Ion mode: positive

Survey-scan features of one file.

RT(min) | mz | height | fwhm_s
0.05 | 177.949 | 5.7e3 | 2
0.05 | 357.080 | 3.2e3 | 16
0.06 | 218.151 | 1.4e4 | 4
0.07 | 129.979 | 3.9e3 | 9
0.07 | 167.013 | 1.5e4 | 6
0.07 | 185.024 | 7.7e3 | 3
0.07 | 172.957 | 2.8e3 | 9
0.08 | 271.916 | 3.9e3 | 10
0.10 | 236.999 | 3.5e3 | 10
0.10 | 241.979 | 3.1e3 | 6
0.11 | 145.001 | 2.9e3 | 8
0.13 | 220.169 | 3.7e3 | 2
0.15 | 273.955 | 1.2e4 | 3
0.15 | 185.116 | 6.3e3 | 11
0.15 | 220.166 | 3.7e3 | 2
0.20 | 237.077 | 3.5e3 | 4
0.20 | 239.969 | 3.4e3 | 4
0.21 | 145.005 | 3.0e3 | 6
0.21 | 273.958 | 1.2e4 | 3
0.23 | 274.965 | 3.0e3 | 3
0.24 | 273.955 | 1.2e4 | 3
0.24 | 241.983 | 3.3e3 | 7
0.25 | 230.893 | 3.3e3 | 5
0.26 | 139.988 | 1.5e4 | 2
0.27 | 305.151 | 1.7e4 | 2
0.27 | 141.000 | 7.8e3 | 16
0.27 | 322.143 | 5.7e3 | 2
0.27 | 299.115 | 4.6e3 | 2
0.27 | 303.114 | 4.6e3 | 2
0.27 | 98.962 | 4.6e3 | 2
0.27 | 261.140 | 4.4e3 | 3
0.27 | 271.916 | 3.1e3 | 4
0.27 | 279.910 | 3.1e3 | 12
0.27 | 259.143 | 1.4e4 | 2
0.27 | 273.958 | 1.3e4 | 1
0.27 | 230.889 | 3.1e3 | 4
0.28 | 265.146 | 1.9e4 | 2
0.28 | 236.999 | 3.2e3 | 3
0.29 | 146.165 | 2.2e4 | 2
0.30 | 215.224 | 4.6e3 | 2
0.30 | 293.122 | 2.7e3 | 3
0.30 | 187.057 | 2.2e4 | 2
0.30 | 257.979 | 1.8e4 | 2
0.30 | 274.968 | 6.0e3 | 2
0.30 | 145.008 | 6.0e3 | 2
0.30 | 369.684 | 3.8e3 | 2
0.30 | 275.987 | 3.4e3 | 2
0.31 | 151.036 | 1.8e4 | 2
0.31 | 82.014 | 1.6e4 | 2
0.31 | 198.941 | 1.2e4 | 2
0.31 | 169.046 | 1.2e4 | 1
0.31 | 239.969 | 1.2e4 | 3
0.31 | 146.029 | 1.1e4 | 2
0.31 | 262.010 | 7.4e3 | 1
0.31 | 126.998 | 6.9e3 | 2
0.31 | 323.093 | 6.0e3 | 2
0.31 | 168.566 | 6.0e3 | 2
0.31 | 341.104 | 5.6e3 | 1
0.31 | 300.078 | 5.5e3 | 2
0.31 | 216.953 | 5.3e3 | 2
0.31 | 95.058 | 5.0e3 | 1
0.31 | 168.026 | 4.8e3 | 2
0.31 | 159.561 | 3.7e3 | 2
0.31 | 73.531 | 3.6e3 | 2
0.32 | 84.080 | 2.0e4 | 1
0.32 | 299.045 | 8.4e3 | 1
0.32 | 317.055 | 4.2e3 | 1
0.32 | 298.188 | 3.0e3 | 2
0.32 | 459.105 | 1.2e4 | 1
0.32 | 169.096 | 8.7e3 | 1
0.32 | 139.915 | 2.9e3 | 1
0.33 | 578.943 | 1.9e4 | 1
0.33 | 510.956 | 1.9e4 | 1
0.33 | 291.017 | 1.8e4 | 1
0.33 | 526.929 | 1.8e4 | 1
0.33 | 304.897 | 1.6e4 | 2
0.33 | 462.868 | 1.3e4 | 1
0.33 | 189.162 | 1.1e4 | 1
0.33 | 171.150 | 1.0e4 | 3
0.33 | 376.975 | 9.9e3 | 2
0.33 | 322.870 | 9.4e3 | 1
0.33 | 361.002 | 7.9e3 | 1
0.33 | 456.847 | 7.6e3 | 1
0.33 | 596.915 | 7.5e3 | 1
0.33 | 338.845 | 7.2e3 | 1
0.33 | 174.938 | 7.1e3 | 2
0.33 | 540.812 | 5.5e3 | 1
0.33 | 488.797 | 5.3e3 | 1
0.33 | 678.881 | 4.5e3 | 1
0.33 | 388.860 | 4.5e3 | 1
0.33 | 200.042 | 4.4e3 | 2
0.33 | 646.931 | 3.6e3 | 3
0.33 | 608.800 | 3.5e3 | 1
0.33 | 321.872 | 3.5e3 | 1
0.33 | 524.835 | 3.3e3 | 1
0.33 | 730.892 | 3.3e3 | 1
0.33 | 178.060 | 3.3e3 | 2
0.33 | 692.764 | 3.3e3 | 1
0.33 | 640.908 | 3.2e3 | 1
0.33 | 588.898 | 2.8e3 | 1
